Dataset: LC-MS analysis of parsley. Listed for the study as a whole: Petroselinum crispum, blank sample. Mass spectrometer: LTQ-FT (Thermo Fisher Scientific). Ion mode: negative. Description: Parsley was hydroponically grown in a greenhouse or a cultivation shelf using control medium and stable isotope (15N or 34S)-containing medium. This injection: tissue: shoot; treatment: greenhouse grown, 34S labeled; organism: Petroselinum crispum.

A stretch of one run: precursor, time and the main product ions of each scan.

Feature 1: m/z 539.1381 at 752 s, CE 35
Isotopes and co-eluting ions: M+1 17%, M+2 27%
377.1672  4, 503.1518  100

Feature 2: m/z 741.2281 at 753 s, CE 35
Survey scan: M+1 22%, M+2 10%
237.0862  100, 379.1461  45, 397.1796  53

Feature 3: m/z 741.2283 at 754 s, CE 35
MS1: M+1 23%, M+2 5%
237.2323  100, 397.2038  78

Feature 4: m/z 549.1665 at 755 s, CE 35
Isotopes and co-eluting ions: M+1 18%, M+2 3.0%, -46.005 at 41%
503.1341  35, 504.3262  100

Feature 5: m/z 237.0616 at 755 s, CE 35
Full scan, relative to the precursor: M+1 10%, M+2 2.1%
86.9311  100, 129.0224  44, 219.0300  13

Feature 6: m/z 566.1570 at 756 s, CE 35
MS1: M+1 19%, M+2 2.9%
323.0740  34, 324.1461  8, 404.0508  5, 503.2442  100

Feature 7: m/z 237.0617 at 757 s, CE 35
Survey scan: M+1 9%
86.8923  100, 128.9683  49, 219.0199  16

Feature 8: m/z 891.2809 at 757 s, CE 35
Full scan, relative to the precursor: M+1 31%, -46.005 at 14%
760.0497  100, 828.2744  78

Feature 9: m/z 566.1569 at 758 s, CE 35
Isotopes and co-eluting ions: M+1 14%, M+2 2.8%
323.0862  6, 324.0836  4, 404.1575  5, 503.3068  100

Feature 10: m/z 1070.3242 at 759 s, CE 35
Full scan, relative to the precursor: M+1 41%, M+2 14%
837.5905  100

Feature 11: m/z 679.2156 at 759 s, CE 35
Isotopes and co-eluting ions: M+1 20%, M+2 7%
503.1848  88, 575.9051  29, 619.4805  13, 636.2591  100

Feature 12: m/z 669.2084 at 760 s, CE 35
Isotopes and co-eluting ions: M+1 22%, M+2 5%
384.4216  100

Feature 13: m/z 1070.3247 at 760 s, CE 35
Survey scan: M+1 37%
919.9124  100

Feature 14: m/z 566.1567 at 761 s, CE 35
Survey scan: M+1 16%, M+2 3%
404.2216  8, 503.1595  100

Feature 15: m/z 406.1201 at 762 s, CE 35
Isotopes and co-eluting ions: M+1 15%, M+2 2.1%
314.9693  4, 343.1402  100

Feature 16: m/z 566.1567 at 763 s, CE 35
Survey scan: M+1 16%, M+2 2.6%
404.1020  11, 503.1473  100

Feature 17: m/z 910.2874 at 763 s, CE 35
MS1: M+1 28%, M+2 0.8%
406.2260  100, 748.2469  100

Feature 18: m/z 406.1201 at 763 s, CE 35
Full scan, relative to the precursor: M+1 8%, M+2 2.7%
343.1370  100, 357.9194  7

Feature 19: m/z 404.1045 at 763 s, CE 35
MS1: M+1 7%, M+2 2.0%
314.1884  46, 340.3832  100, 383.3610  53, 386.5514  27

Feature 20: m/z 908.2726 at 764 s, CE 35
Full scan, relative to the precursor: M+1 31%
888.1279  100

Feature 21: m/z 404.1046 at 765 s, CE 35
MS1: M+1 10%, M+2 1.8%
178.7644  64, 220.9202  80, 385.3016  100, 386.2853  90

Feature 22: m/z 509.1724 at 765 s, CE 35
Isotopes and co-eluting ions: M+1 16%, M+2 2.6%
164.9932  100

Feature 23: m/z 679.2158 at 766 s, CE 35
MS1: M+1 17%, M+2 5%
337.1615  74, 350.3352  39, 503.3411  62, 619.2260  100, 636.2032  23

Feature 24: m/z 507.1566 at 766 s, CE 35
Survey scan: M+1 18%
165.0156  100

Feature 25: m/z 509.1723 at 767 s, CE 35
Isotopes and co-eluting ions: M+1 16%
164.9696  100, 410.9471  3

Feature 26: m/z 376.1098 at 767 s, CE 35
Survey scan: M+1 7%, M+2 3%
189.1378  69, 304.1289  100

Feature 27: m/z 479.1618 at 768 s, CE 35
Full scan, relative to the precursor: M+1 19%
134.9215  55, 164.9386  100, 328.1486  10, 341.2949  6, 343.1310  41, 358.1550  8, 416.3375  20, 418.9645  7, 461.1750  13

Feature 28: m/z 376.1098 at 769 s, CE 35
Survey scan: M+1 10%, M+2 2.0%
216.1342  100

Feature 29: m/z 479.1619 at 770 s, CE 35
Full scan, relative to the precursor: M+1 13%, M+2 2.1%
134.9814  39, 162.9568  12, 164.9713  76, 193.0146  12, 256.9955  23, 264.9076  12, 343.2421  100, 378.3823  13, 381.1332  35, 460.9778  9

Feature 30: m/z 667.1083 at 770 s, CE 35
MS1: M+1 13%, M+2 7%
331.0671  57, 412.9612  20, 421.1674  67, 453.0776  31, 493.2003  63, 503.5620  52, 566.3600  51, 569.1392  28, 574.8030  18, 603.3470  100,
604.2380  100

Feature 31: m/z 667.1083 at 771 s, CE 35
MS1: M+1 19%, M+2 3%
223.9989  10, 236.2973  7, 322.6517  26, 324.2603  6, 324.9717  8, 342.2693  7, 352.4333  10, 385.0650  9, 506.0893  6, 530.9539  15,
539.1422  10, 547.0746  10, 564.9739  8, 576.6078  17, 603.1699  100, 604.3590  14, 649.5035  9

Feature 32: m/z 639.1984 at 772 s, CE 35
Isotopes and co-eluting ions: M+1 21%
295.1375  4, 322.9345  3, 442.7376  5, 503.2604  100

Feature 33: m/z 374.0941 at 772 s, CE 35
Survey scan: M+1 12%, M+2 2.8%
296.0437  100

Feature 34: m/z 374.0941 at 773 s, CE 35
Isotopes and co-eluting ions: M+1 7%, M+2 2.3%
270.8089  36, 311.3416  63, 355.7979  100

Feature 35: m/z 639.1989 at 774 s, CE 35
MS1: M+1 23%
341.2632  3, 343.1479  6, 396.1616  4, 464.8974  7, 472.5012  11, 489.0845  7, 503.0679  100, 503.7632  4, 506.8657  5, 576.0692  9,
578.3649  7, 579.0978  5, 621.1606  4

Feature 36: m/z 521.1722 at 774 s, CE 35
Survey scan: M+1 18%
179.0805  16, 207.0245  100, 208.0976  3, 209.1526  8, 355.3188  3, 385.1284  5

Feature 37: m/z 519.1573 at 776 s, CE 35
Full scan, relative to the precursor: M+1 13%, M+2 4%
175.0937  19, 207.0441  100, 473.3835  7

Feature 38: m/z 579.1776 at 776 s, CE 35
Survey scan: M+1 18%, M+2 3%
234.8142  7, 237.2219  73, 255.0556  3, 267.0850  100, 323.1038  8, 396.8441  5, 403.1323  23, 477.9949  4, 503.1118  8

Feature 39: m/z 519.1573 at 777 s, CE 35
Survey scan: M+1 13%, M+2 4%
175.1691  6, 179.0477  27, 207.1639  100, 209.0517  7, 237.1387  3, 299.1831  7, 312.0529  4, 340.9346  3, 344.3521  4, 384.8905  12

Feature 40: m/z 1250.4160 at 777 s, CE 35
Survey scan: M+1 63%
383.1146  6, 454.8433  5, 545.3083  57, 677.2253  100, 1086.3955  3

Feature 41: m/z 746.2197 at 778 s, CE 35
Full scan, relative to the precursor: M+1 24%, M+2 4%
553.3594  100, 596.0738  31, 645.5419  74, 686.1639  18

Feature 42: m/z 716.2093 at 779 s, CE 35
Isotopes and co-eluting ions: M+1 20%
268.2511  100, 373.9976  32, 383.1774  91

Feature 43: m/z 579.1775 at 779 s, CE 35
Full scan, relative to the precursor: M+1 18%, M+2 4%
236.1693  8, 237.0168  14, 266.9990  39, 323.2435  85, 336.9081  21, 385.3358  45, 402.9636  100, 560.8349  54

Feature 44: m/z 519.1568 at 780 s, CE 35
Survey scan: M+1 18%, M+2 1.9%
188.8398  37, 207.1406  100, 341.1208  45, 352.9871  34, 452.8509  91

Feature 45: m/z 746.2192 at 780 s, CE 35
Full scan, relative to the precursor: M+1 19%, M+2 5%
541.8102  25, 702.4996  100

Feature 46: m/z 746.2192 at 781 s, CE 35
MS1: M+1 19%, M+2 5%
267.3182  100

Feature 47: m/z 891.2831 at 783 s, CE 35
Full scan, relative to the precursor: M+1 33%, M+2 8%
809.2211  41, 872.2267  100

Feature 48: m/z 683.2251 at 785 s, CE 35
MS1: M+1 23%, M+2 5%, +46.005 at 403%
341.1038  100

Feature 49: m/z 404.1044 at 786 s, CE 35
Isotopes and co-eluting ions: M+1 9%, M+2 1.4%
342.1516  100

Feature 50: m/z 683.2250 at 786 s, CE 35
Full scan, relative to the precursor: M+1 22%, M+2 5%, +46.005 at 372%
341.0696  100

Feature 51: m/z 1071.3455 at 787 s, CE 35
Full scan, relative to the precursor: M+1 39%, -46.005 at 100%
757.6292  100

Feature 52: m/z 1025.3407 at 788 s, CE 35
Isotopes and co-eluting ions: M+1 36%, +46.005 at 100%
986.3934  100

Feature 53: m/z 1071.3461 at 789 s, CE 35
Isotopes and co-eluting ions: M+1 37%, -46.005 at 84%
1052.0132  100

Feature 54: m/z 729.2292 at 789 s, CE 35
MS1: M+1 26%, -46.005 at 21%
712.0403  100

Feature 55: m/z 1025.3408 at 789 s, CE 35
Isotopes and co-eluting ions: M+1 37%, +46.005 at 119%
792.8878  100

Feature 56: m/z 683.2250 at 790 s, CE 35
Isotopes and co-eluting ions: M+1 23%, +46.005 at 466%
341.1223  100, 342.1384  78

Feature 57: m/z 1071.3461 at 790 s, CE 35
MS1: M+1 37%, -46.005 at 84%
1051.8865  100

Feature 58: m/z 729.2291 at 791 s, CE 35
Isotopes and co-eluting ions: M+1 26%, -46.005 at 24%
711.8083  100

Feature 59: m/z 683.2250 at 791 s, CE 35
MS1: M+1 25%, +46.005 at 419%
341.0781  100, 342.1570  77

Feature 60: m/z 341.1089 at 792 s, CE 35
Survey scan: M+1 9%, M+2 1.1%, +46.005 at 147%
100.9962  8, 112.9745  18, 113.9608  15, 118.9827  18, 120.0190  10, 131.0912  5, 132.0407  3, 142.9091  19, 143.8897  19, 148.8116  9,
160.9089  20, 162.0637  17, 178.9306  93, 180.0498  100, 281.9277  11

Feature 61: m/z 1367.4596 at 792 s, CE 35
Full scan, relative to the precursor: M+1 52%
722.9330  17, 953.9611  43, 1207.1926  100

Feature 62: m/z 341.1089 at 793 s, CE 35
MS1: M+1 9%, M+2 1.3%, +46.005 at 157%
100.9992  6, 113.0123  15, 113.9188  17, 118.9974  36, 119.9620  10, 131.0639  3, 132.1416  14, 143.1869  15, 144.1695  12, 150.0930  9,
160.9008  13, 162.0369  15, 178.9549  100, 179.9348  72

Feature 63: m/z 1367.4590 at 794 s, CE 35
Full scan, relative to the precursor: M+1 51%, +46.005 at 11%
1206.7969  100, 1348.1223  38
